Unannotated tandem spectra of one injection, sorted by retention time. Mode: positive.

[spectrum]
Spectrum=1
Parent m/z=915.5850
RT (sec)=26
# Ion m/z,abundance %
139.9158,27
240.8587,17
240.8690,34
325.8462,41
341.8201,100
343.8224,11
426.7979,93
442.7709,51
511.7737,19
527.7500,71
543.7310,25
612.7294,86
628.7039,89
713.6750,11

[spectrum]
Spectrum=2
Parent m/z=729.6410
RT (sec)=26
# Ion m/z,abundance %
139.9156,24
240.8673,100
241.8693,3
325.8451,16
341.8181,73
426.7939,16
442.7711,8
527.7393,2
527.7656,2

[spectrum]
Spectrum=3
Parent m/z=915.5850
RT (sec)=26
# Ion m/z,abundance %
139.9201,18
240.8678,78
242.8661,27
325.8445,38
341.8204,72
343.8138,20
426.7996,77
442.7705,55
527.7451,49
528.7521,22
543.7121,16
612.7100,28
612.7343,27
628.7029,100

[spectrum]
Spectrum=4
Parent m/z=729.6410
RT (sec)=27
# Ion m/z,abundance %
139.9129,24
139.9218,10
224.8911,3
240.8667,100
240.8808,25
325.8438,19
341.8126,52
341.8312,33
343.8225,3
426.7919,10
426.8137,3
442.7743,9
453.6666,3
527.7573,4

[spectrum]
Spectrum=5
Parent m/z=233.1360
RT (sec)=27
# Ion m/z,abundance %
83.0477,31
100.0559,62
101.0425,24
104.1057,20
104.1128,32
113.0425,27
116.0856,25
116.0942,47
126.0654,20
127.0584,100
132.0692,26
146.9938,31
156.0836,35
186.1346,18

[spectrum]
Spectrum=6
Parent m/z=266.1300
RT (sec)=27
# Ion m/z,abundance %
60.0838,4
69.0384,7
86.0609,9
99.0437,12
101.0238,10
104.1068,100
105.1154,17
128.0491,4
129.0523,4
129.0612,3
132.0865,4
133.0555,3
147.0034,5
181.0717,3

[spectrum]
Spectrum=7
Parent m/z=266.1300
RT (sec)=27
# Ion m/z,abundance %
69.0375,33
87.0453,41
87.0504,12
97.0299,9
99.0432,23
104.1080,100
104.1159,15
115.0426,8
124.0742,20
138.0538,47
140.0720,8
195.1070,12
230.1058,8
249.1586,13

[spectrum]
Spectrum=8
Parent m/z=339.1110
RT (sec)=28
# Ion m/z,abundance %
88.0400,11
96.0438,8
111.0433,9
114.0524,10
114.0608,19
132.0672,92
140.0703,100
141.0784,10
146.0458,76
160.0604,75
160.0715,32
188.0934,56
255.1003,25
303.1095,10

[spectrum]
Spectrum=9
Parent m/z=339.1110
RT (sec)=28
# Ion m/z,abundance %
88.0393,11
110.0625,10
114.0564,8
132.0672,93
140.0708,100
146.0454,56
147.0487,19
160.0609,48
170.0905,11
188.0943,38
255.0983,22
293.1242,8
303.1283,9
321.1301,13

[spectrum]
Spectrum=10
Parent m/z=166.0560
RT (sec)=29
# Ion m/z,abundance %
93.0576,3
106.0665,12
107.0731,9
120.0819,62
121.0888,100
122.0913,6
122.1025,3
148.0369,3
148.0755,12

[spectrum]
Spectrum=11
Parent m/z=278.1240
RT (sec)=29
# Ion m/z,abundance %
97.0311,6
99.0901,3
110.0990,2
116.1093,3
140.1063,2
144.0670,3
162.0794,2
201.0494,100
202.1075,4
242.1436,11
243.1437,4
260.1526,20
261.1475,5
261.1636,3

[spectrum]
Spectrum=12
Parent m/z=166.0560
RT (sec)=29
# Ion m/z,abundance %
77.0382,4
92.0502,3
92.0561,3
106.0679,10
107.0730,8
108.0488,2
120.0816,44
121.0886,100
122.0906,3
122.0981,2
148.0404,4
148.0723,3
148.0802,3
151.0663,2

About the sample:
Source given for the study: cover crops
Preparation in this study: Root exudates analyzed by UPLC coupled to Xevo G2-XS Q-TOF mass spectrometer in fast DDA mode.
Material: root exudate
Project: CoverCrop RootExudates LCMS/MS DDA
